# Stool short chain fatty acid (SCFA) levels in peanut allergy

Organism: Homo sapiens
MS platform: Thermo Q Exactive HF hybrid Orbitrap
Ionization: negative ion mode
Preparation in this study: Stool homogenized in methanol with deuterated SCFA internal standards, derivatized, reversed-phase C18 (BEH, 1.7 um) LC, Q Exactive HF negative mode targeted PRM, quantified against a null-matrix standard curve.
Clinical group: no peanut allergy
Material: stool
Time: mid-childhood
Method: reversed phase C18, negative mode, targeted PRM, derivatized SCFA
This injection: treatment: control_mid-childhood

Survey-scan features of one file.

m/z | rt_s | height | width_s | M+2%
203.8441 | 252 | 7.3e3 | 10 | -
327.8600 | 252 | 7.0e3 | 4 | -
343.8675 | 252 | 2.4e4 | 52 | -
202.9606 | 252 | 1.1e4 | 33 | -
423.8436 | 252 | 8.7e3 | 4 | -
394.8424 | 252 | 8.4e3 | 4 | -
182.9881 | 252 | 8.3e3 | 2 | -
248.9096 | 252 | 7.7e3 | 3 | -
189.8885 | 252 | 7.5e3 | 11 | -
383.8518 | 252 | 1.1e4 | 1 | -
190.9491 | 252 | 8.8e3 | 3 | -
334.8606 | 252 | 8.8e3 | 3 | -
393.8501 | 252 | 7.5e3 | 3 | -
353.8571 | 252 | 9.7e3 | 6 | -
173.0814 | 252 | 8.6e3 | 4 | -
345.9022 | 253 | 3.1e4 | 26 | -
283.9136 | 253 | 3.1e4 | 51 | -
325.8627 | 253 | 1.5e4 | 19 | -
300.9323 | 253 | 1.2e4 | 31 | -
407.8728 | 253 | 1.1e4 | 22 | -
174.9258 | 253 | 8.4e3 | 5 | -
151.0392 | 253 | 9.3e3 | 26 | -
399.9204 | 253 | 2.7e4 | 67 | -
233.1224 | 253 | 1.3e4 | 8 | -
199.9393 | 253 | 1.3e4 | 62 | -
222.9061 | 253 | 1.2e4 | 23 | -
167.8360 | 253 | 1.1e4 | 18 | -
320.1197 | 253 | 9.7e3 | 4 | -
266.9097 | 253 | 8.2e3 | 4 | -
237.8976 | 253 | 6.5e3 | 4 | -
403.8789 | 254 | 2.4e4 | 48 | -
279.9550 | 254 | 2.3e4 | 54 | -
223.9021 | 254 | 1.8e4 | 4 | -
163.0393 | 254 | 1.2e4 | 14 | -
343.8940 | 254 | 1.0e4 | 5 | -
288.9369 | 254 | 8.6e3 | 6 | -
271.9022 | 254 | 8.2e3 | 9 | -
262.9206 | 254 | 7.6e3 | 5 | -
161.9250 | 254 | 7.3e3 | 11 | -
240.9029 | 254 | 7.3e3 | 4 | -
219.8453 | 254 | 7.2e3 | 7 | -
154.9274 | 254 | 1.8e4 | 20 | -
232.9981 | 254 | 1.0e4 | 38 | -
158.0144 | 254 | 9.7e3 | 6 | -
287.9130 | 254 | 8.3e3 | 3 | -
295.8821 | 255 | 1.2e4 | 37 | -
166.0137 | 255 | 1.1e4 | 2 | -
180.9120 | 255 | 1.1e4 | 45 | -
192.9706 | 255 | 9.3e3 | 21 | -
218.9702 | 255 | 8.9e3 | 19 | -
401.9260 | 255 | 8.5e3 | 4 | -
174.9982 | 255 | 8.3e3 | 2 | -
387.1041 | 255 | 7.0e3 | 2 | -
302.8995 | 255 | 3.4e4 | 96 | -
366.8880 | 255 | 1.4e4 | 8 | -
373.9056 | 255 | 1.2e4 | 61 | -
186.8921 | 255 | 9.3e3 | 7 | -
417.9256 | 255 | 1.4e4 | 17 | -
413.8898 | 255 | 1.3e4 | 24 | -
341.9060 | 255 | 1.0e4 | 6 | -
349.9019 | 255 | 8.0e3 | 2 | -
388.8918 | 255 | 1.6e4 | 21 | -
283.9296 | 256 | 1.3e4 | 34 | -
306.0847 | 256 | 9.3e3 | 3 | -
169.0863 | 256 | 9.7e3 | 7 | -
190.9491 | 256 | 8.6e3 | 2 | -
301.9346 | 257 | 2.5e4 | 39 | -
345.8945 | 257 | 1.2e4 | 7 | -
345.8646 | 257 | 1.1e4 | 31 | -
276.9225 | 257 | 1.1e4 | 25 | -
377.8674 | 257 | 8.5e3 | 6 | -
387.8765 | 257 | 6.9e3 | 1 | -
406.2578 | 257 | 1.0e4 | 4 | -
353.8571 | 257 | 8.9e3 | 2 | -
255.9220 | 257 | 7.2e3 | 2 | -
433.8372 | 257 | 6.3e3 | 1 | -
388.8593 | 257 | 6.0e3 | 2 | -
365.8893 | 257 | 2.0e4 | 4 | -
166.0138 | 257 | 1.3e4 | 10 | -
186.8876 | 257 | 9.0e3 | 24 | -
401.9260 | 257 | 7.9e3 | 1 | -
244.9397 | 257 | 7.7e3 | 7 | -
320.8714 | 257 | 1.1e4 | 21 | -
248.9096 | 257 | 8.0e3 | 2 | -
415.8671 | 258 | 1.3e4 | 25 | -
402.8993 | 258 | 1.0e4 | 18 | -
393.8501 | 258 | 9.0e3 | 5 | -
179.9022 | 258 | 6.8e3 | 3 | -
395.9617 | 258 | 6.2e3 | 2 | -
248.9001 | 258 | 3.4e4 | 112 | -
154.9179 | 258 | 2.7e4 | 66 | -
226.9000 | 258 | 1.0e4 | 2 | -
223.9180 | 258 | 8.6e3 | 11 | -
232.0035 | 258 | 8.1e3 | 2 | -
185.0427 | 258 | 7.4e3 | 4 | -
240.9030 | 258 | 7.2e3 | 8 | -
383.8519 | 258 | 8.8e3 | 16 | -
332.9225 | 258 | 7.9e3 | 4 | -
181.9466 | 258 | 7.8e3 | 5 | -
231.8538 | 258 | 7.4e3 | 4 | -
190.9042 | 258 | 8.1e3 | 4 | -
222.9156 | 258 | 7.1e3 | 3 | -
453.8561 | 258 | 6.9e3 | 3 | -
489.8717 | 259 | 8.6e3 | 18 | -
158.0144 | 259 | 8.4e3 | 2 | -
287.9130 | 259 | 8.3e3 | 13 | -
288.9149 | 259 | 6.5e3 | 4 | -
270.9488 | 259 | 6.4e3 | 5 | -
216.9665 | 259 | 1.1e4 | 36 | -
360.9747 | 259 | 9.4e3 | 24 | -
295.9056 | 259 | 8.3e3 | 15 | -
282.8802 | 259 | 7.5e3 | 3 | -
486.8341 | 259 | 6.9e3 | 3 | -
347.9426 | 259 | 6.2e3 | 2 | -
281.0894 | 259 | 9.7e3 | 3 | -
363.8891 | 259 | 9.0e3 | 7 | -
162.8384 | 259 | 1.0e4 | 11 | -
188.9491 | 259 | 5.5e3 | 2 | -
172.9407 | 260 | 3.4e4 | 104 | -
181.9371 | 260 | 1.7e4 | 59 | -
181.9169 | 260 | 1.3e4 | 63 | -
342.9479 | 260 | 8.1e3 | 5 | -
181.0156 | 260 | 1.3e4 | 39 | -
366.8879 | 260 | 1.0e4 | 26 | -
237.8976 | 260 | 8.1e3 | 6 | -
248.9095 | 260 | 7.7e3 | 18 | -
243.0104 | 260 | 7.2e3 | 11 | -
200.8804 | 260 | 6.8e3 | 2 | -
377.8675 | 260 | 6.7e3 | 2 | -
268.8687 | 260 | 8.0e3 | 7 | -
182.9454 | 260 | 6.8e3 | 12 | -
184.0246 | 260 | 6.2e3 | 3 | -
321.9041 | 261 | 1.9e4 | 45 | -
174.9962 | 261 | 2.6e4 | 32 | -
351.9012 | 261 | 1.3e4 | 29 | -
343.8940 | 261 | 1.1e4 | 13 | -
210.9368 | 261 | 9.1e3 | 11 | -
278.9713 | 261 | 7.7e3 | 2 | -
283.9544 | 261 | 6.6e3 | 3 | -
332.9325 | 261 | 1.1e4 | 41 | -
354.8965 | 261 | 1.0e4 | 10 | -
363.9054 | 261 | 6.4e3 | 3 | -
199.0972 | 261 | 6.1e3 | 3 | -
308.9124 | 261 | 5.6e3 | 2 | -
155.0706 | 261 | 7.1e3 | 4 | -
271.9245 | 262 | 7.1e3 | 2 | -
172.8673 | 262 | 8.3e3 | 43 | -
201.9058 | 262 | 6.5e3 | 4 | -
340.8599 | 262 | 7.7e3 | 2 | -
288.9369 | 262 | 1.1e4 | 51 | -
272.9545 | 262 | 1.1e4 | 47 | -
218.9633 | 262 | 6.7e3 | 6 | -
264.9288 | 262 | 5.9e3 | 2 | -
292.9871 | 263 | 2.1e4 | 76 | -
369.9222 | 263 | 1.4e4 | 33 | -
171.9405 | 263 | 7.9e3 | 6 | -
211.9079 | 263 | 7.3e3 | 7 | -
306.0848 | 263 | 2.0e4 | 6 | -
353.8572 | 263 | 1.0e4 | 7 | -
189.8885 | 263 | 7.7e3 | 30 | -
231.8713 | 263 | 6.5e3 | 5 | -
266.9098 | 263 | 6.1e3 | 5 | -
226.9002 | 263 | 9.4e3 | 7 | -
423.8437 | 263 | 7.6e3 | 2 | -
438.8743 | 263 | 6.5e3 | 2 | -
215.9264 | 263 | 6.2e3 | 4 | -
341.9061 | 263 | 8.4e3 | 16 | -
222.9836 | 264 | 1.2e4 | 37 | -
261.9144 | 264 | 6.7e3 | 7 | -
228.9635 | 264 | 6.2e3 | 4 | -
439.8150 | 264 | 5.5e3 | 3 | -
222.9156 | 264 | 5.5e3 | 3 | -
231.8538 | 264 | 6.0e3 | 2 | -
331.1767 | 265 | 2.5e4 | 4 | -
353.1587 | 265 | 2.0e4 | 4 | -
299.8280 | 265 | 8.5e3 | 3 | -
344.9796 | 265 | 6.6e3 | 9 | -
209.9291 | 265 | 6.2e3 | 3 | -
189.0528 | 265 | 8.9e3 | 49 | -
169.8331 | 265 | 7.4e3 | 2 | -
230.8999 | 265 | 7.0e3 | 7 | -
303.9379 | 265 | 6.9e3 | 3 | -
283.9544 | 265 | 6.7e3 | 3 | -
184.9181 | 265 | 6.6e3 | 4 | -
182.9880 | 265 | 5.9e3 | 2 | -
282.8801 | 265 | 5.6e3 | 4 | -
154.8977 | 266 | 1.2e4 | 97 | -
226.8991 | 266 | 9.6e3 | 9 | -
354.8585 | 266 | 6.7e3 | 3 | -
194.9326 | 266 | 5.7e3 | 5 | -
290.9715 | 266 | 5.6e3 | 2 | -
154.9954 | 266 | 3.3e4 | 64 | -
246.0634 | 266 | 1.9e4 | 3 | -
204.9664 | 266 | 1.8e4 | 46 | -
210.9834 | 266 | 1.6e4 | 62 | -
201.8948 | 266 | 8.6e3 | 3 | -
377.8673 | 266 | 8.5e3 | 2 | -
197.0428 | 266 | 7.5e3 | 19 | -
223.9180 | 266 | 6.5e3 | 2 | -
362.9415 | 266 | 6.5e3 | 10 | -
180.8124 | 266 | 6.3e3 | 4 | -
168.9196 | 266 | 6.0e3 | 3 | -
249.9422 | 266 | 6.0e3 | 8 | -
219.9311 | 266 | 1.8e4 | 48 | -
242.8753 | 266 | 8.1e3 | 14 | -
315.9503 | 266 | 7.1e3 | 3 | -
339.9123 | 266 | 6.7e3 | 2 | -
222.9616 | 266 | 6.6e3 | 3 | -
160.9147 | 266 | 5.6e3 | 3 | -
355.8558 | 267 | 1.2e4 | 15 | -
391.8885 | 267 | 5.6e3 | 3 | -
306.8593 | 267 | 7.8e3 | 7 | -
305.8609 | 267 | 7.0e3 | 5 | -
219.8453 | 267 | 6.9e3 | 9 | -
191.1073 | 267 | 6.7e3 | 2 | -
224.8828 | 267 | 6.6e3 | 4 | -
393.8500 | 267 | 6.5e3 | 2 | -
166.0137 | 267 | 1.2e4 | 3 | -
180.9290 | 267 | 1.2e4 | 15 | -
174.9981 | 267 | 8.4e3 | 6 | -
235.9929 | 267 | 7.8e3 | 4 | -
213.8874 | 267 | 6.3e3 | 2 | -
363.8891 | 267 | 8.1e3 | 8 | -
181.9466 | 267 | 7.1e3 | 15 | -
184.8967 | 267 | 6.8e3 | 5 | -
214.9702 | 267 | 6.7e3 | 3 | -
244.9603 | 267 | 5.0e3 | 3 | -
235.8610 | 268 | 2.1e4 | 14 | -
423.8436 | 268 | 7.8e3 | 11 | -
240.9028 | 268 | 7.6e3 | 5 | -
327.8600 | 268 | 6.9e3 | 6 | -
422.9455 | 268 | 6.4e3 | 2 | -
190.9491 | 268 | 5.4e3 | 1 | -
199.8993 | 268 | 2.3e4 | 3 | -
226.9004 | 268 | 9.0e3 | 9 | -
222.9194 | 268 | 8.0e3 | 3 | -
365.9027 | 268 | 7.6e3 | 13 | -
316.8968 | 268 | 5.7e3 | 2 | -
188.9487 | 268 | 5.5e3 | 1 | -
165.9299 | 268 | 5.5e3 | 3 | -
295.1050 | 268 | 1.5e4 | 4 | -
353.8577 | 268 | 1.1e4 | 5 | -
199.0584 | 268 | 1.0e4 | 28 | -
286.9701 | 268 | 2.6e4 | 72 | -
185.0426 | 268 | 6.3e3 | 15 | -
208.9532 | 268 | 6.2e3 | 5 | -
215.9264 | 269 | 8.2e3 | 3 | -
186.9335 | 269 | 6.8e3 | 6 | -
264.9288 | 269 | 6.3e3 | 3 | -
377.8674 | 269 | 5.4e3 | 3 | -
293.8852 | 269 | 3.1e4 | 46 | -
166.0137 | 269 | 1.3e4 | 2 | -
168.9196 | 269 | 7.0e3 | 2 | -
456.8793 | 269 | 5.3e3 | 3 | -
182.9211 | 269 | 2.0e4 | 14 | -
294.8854 | 269 | 1.3e4 | 33 | -
169.0863 | 269 | 9.5e3 | 5 | -
150.9336 | 269 | 8.1e3 | 3 | -
323.9095 | 269 | 7.2e3 | 5 | -
223.9179 | 269 | 6.9e3 | 4 | -
194.9882 | 270 | 9.1e3 | 26 | -
184.9182 | 270 | 8.9e3 | 29 | -
163.0393 | 270 | 7.8e3 | 7 | -
433.8371 | 270 | 5.9e3 | 2 | -
349.8427 | 270 | 5.6e3 | 2 | -
445.8456 | 270 | 5.3e3 | 2 | -
353.8565 | 270 | 7.9e3 | 4 | -
208.9734 | 270 | 6.6e3 | 4 | -
237.8976 | 270 | 5.9e3 | 8 | -
363.8700 | 270 | 1.6e4 | 27 | -
166.9072 | 270 | 1.4e4 | 77 | -
190.9041 | 270 | 6.6e3 | 4 | -
283.9544 | 270 | 6.4e3 | 2 | -
274.9605 | 270 | 5.5e3 | 2 | -
387.8345 | 270 | 5.4e3 | 1 | -
225.0076 | 270 | 2.2e4 | 3 | -
213.8874 | 270 | 7.7e3 | 2 | -
333.8778 | 270 | 5.9e3 | 5 | -
324.9085 | 270 | 5.6e3 | 3 | -
277.9369 | 270 | 5.5e3 | 1 | -
429.8601 | 271 | 1.5e4 | 9 | -
290.0235 | 271 | 8.5e3 | 2 | -
460.8577 | 271 | 7.7e3 | 11 | -
222.9616 | 271 | 7.2e3 | 2 | -
488.8476 | 271 | 6.7e3 | 2 | -
301.8783 | 271 | 6.4e3 | 3 | -
390.8925 | 271 | 6.3e3 | 2 | -
216.8890 | 271 | 6.0e3 | 3 | -
182.9209 | 271 | 2.3e4 | 2 | -
314.8743 | 271 | 7.5e3 | 2 | -
187.9339 | 271 | 6.7e3 | 2 | -
160.8413 | 271 | 1.1e4 | 43 | -
438.8744 | 271 | 7.3e3 | 11 | -
185.0062 | 272 | 8.7e3 | 42 | -
325.0794 | 272 | 6.5e3 | 3 | -
279.0738 | 272 | 1.8e4 | 4 | -
282.9540 | 272 | 1.7e4 | 51 | -
308.1004 | 272 | 1.3e4 | 4 | -
178.9936 | 272 | 8.7e3 | 43 | -
303.9323 | 272 | 6.6e3 | 4 | -
195.9066 | 272 | 6.5e3 | 5 | -
315.0508 | 272 | 5.8e3 | 1 | -
199.8993 | 272 | 2.5e4 | 6 | -
296.8906 | 272 | 6.5e3 | 3 | -
353.8574 | 272 | 1.0e4 | 7 | -
209.0664 | 272 | 7.6e3 | 6 | -
261.9143 | 272 | 6.1e3 | 8 | -
320.8914 | 272 | 5.9e3 | 11 | -
271.9021 | 273 | 6.8e3 | 6 | -
420.9074 | 273 | 5.8e3 | 1 | -
308.9073 | 273 | 6.2e3 | 3 | -
230.8999 | 273 | 6.2e3 | 8 | -
188.9490 | 273 | 5.7e3 | 4 | -
385.9395 | 273 | 5.5e3 | 2 | -
155.0306 | 273 | 9.5e3 | 36 | -
259.9195 | 273 | 7.1e3 | 5 | -
219.8453 | 273 | 6.1e3 | 5 | -
228.9635 | 273 | 8.2e3 | 7 | -
244.8882 | 273 | 6.6e3 | 7 | -
320.1004 | 273 | 6.1e3 | 3 | -
305.9179 | 274 | 2.0e4 | 89 | -
266.8731 | 274 | 7.5e3 | 18 | -
231.8537 | 274 | 5.6e3 | 3 | -
288.9150 | 274 | 5.1e3 | 4 | -
174.9157 | 274 | 1.1e4 | 2 | -
391.8885 | 274 | 7.0e3 | 2 | -
322.9140 | 274 | 6.8e3 | 1 | -
215.9264 | 274 | 6.4e3 | 6 | -
228.9941 | 274 | 5.9e3 | 4 | -
333.9297 | 274 | 5.7e3 | 5 | -
222.9155 | 274 | 5.7e3 | 4 | -
293.0614 | 274 | 1.8e4 | 4 | -
150.9336 | 274 | 5.6e3 | 3 | -
249.9050 | 275 | 6.9e3 | 4 | -
438.2300 | 275 | 6.4e3 | 3 | -
214.9702 | 275 | 5.9e3 | 4 | -
365.8496 | 275 | 5.7e3 | 2 | -
182.9210 | 275 | 1.8e4 | 7 | -
403.1378 | 275 | 1.0e4 | 3 | -
231.8712 | 275 | 6.1e3 | 6 | -
347.9426 | 275 | 5.5e3 | 2 | -
175.1161 | 276 | 8.7e3 | 3 | -
366.9311 | 276 | 7.1e3 | 5 | -
322.1524 | 276 | 6.5e3 | 1 | -
385.9395 | 276 | 6.5e3 | 6 | -
295.9056 | 276 | 6.3e3 | 23 | -
189.9207 | 276 | 5.2e3 | 5 | -
281.8551 | 276 | 6.7e3 | 2 | -
160.9147 | 276 | 5.6e3 | 3 | -
183.9126 | 276 | 1.1e4 | 4 | -
154.9229 | 276 | 8.0e3 | 9 | -
267.9090 | 276 | 6.2e3 | 2 | -
204.9366 | 276 | 5.5e3 | 2 | -
377.8675 | 276 | 5.3e3 | 2 | -
470.2527 | 276 | 3.0e4 | 3 | -
253.0154 | 276 | 9.2e3 | 5 | -
226.9006 | 276 | 8.4e3 | 9 | -
323.9386 | 276 | 8.0e3 | 46 | -
171.9404 | 276 | 7.9e3 | 37 | -
366.8702 | 276 | 7.3e3 | 5 | -
322.0797 | 276 | 7.2e3 | 3 | -
278.8535 | 276 | 7.0e3 | 9 | -
211.9078 | 276 | 5.6e3 | 2 | -
419.8889 | 276 | 5.5e3 | 2 | -
162.8383 | 277 | 1.1e4 | 19 | -
396.8824 | 277 | 9.3e3 | 43 | -
210.9368 | 277 | 9.2e3 | 22 | -
433.8373 | 277 | 6.7e3 | 8 | -
227.9667 | 277 | 5.4e3 | 7 | -
182.9880 | 277 | 5.0e3 | 2 | -
180.8129 | 277 | 6.8e3 | 4 | -
240.9030 | 277 | 5.6e3 | 5 | -
489.8717 | 277 | 8.5e3 | 38 | -
186.9335 | 277 | 5.7e3 | 6 | -
211.9142 | 277 | 5.6e3 | 6 | -
373.1158 | 277 | 3.2e4 | 4 | -
180.9301 | 277 | 8.2e3 | 1 | -
353.8574 | 277 | 7.2e3 | 2 | -
333.8778 | 277 | 5.1e3 | 3 | -
196.9464 | 278 | 8.2e3 | 8 | -
314.8743 | 278 | 6.1e3 | 3 | -
199.8993 | 278 | 2.0e4 | 4 | -
244.9603 | 278 | 7.5e3 | 5 | -
195.9258 | 278 | 6.5e3 | 5 | -
228.9941 | 278 | 6.3e3 | 6 | -
223.9180 | 278 | 5.2e3 | 2 | -
214.9703 | 278 | 5.2e3 | 3 | -
177.1286 | 278 | 1.3e4 | 3 | -
354.8962 | 278 | 9.1e3 | 37 | -
321.1208 | 278 | 8.9e3 | 7 | -
169.0864 | 278 | 8.2e3 | 5 | -
306.8592 | 278 | 7.4e3 | 8 | -
236.9122 | 278 | 7.1e3 | 4 | -
495.8468 | 279 | 1.2e4 | 42 | -
343.8939 | 279 | 8.7e3 | 24 | -
237.8976 | 279 | 6.1e3 | 13 | -
155.0705 | 279 | 5.6e3 | 2 | -
284.9549 | 279 | 5.4e3 | 2 | -
216.8890 | 279 | 5.1e3 | 3 | -
287.9130 | 279 | 8.9e3 | 14 | -
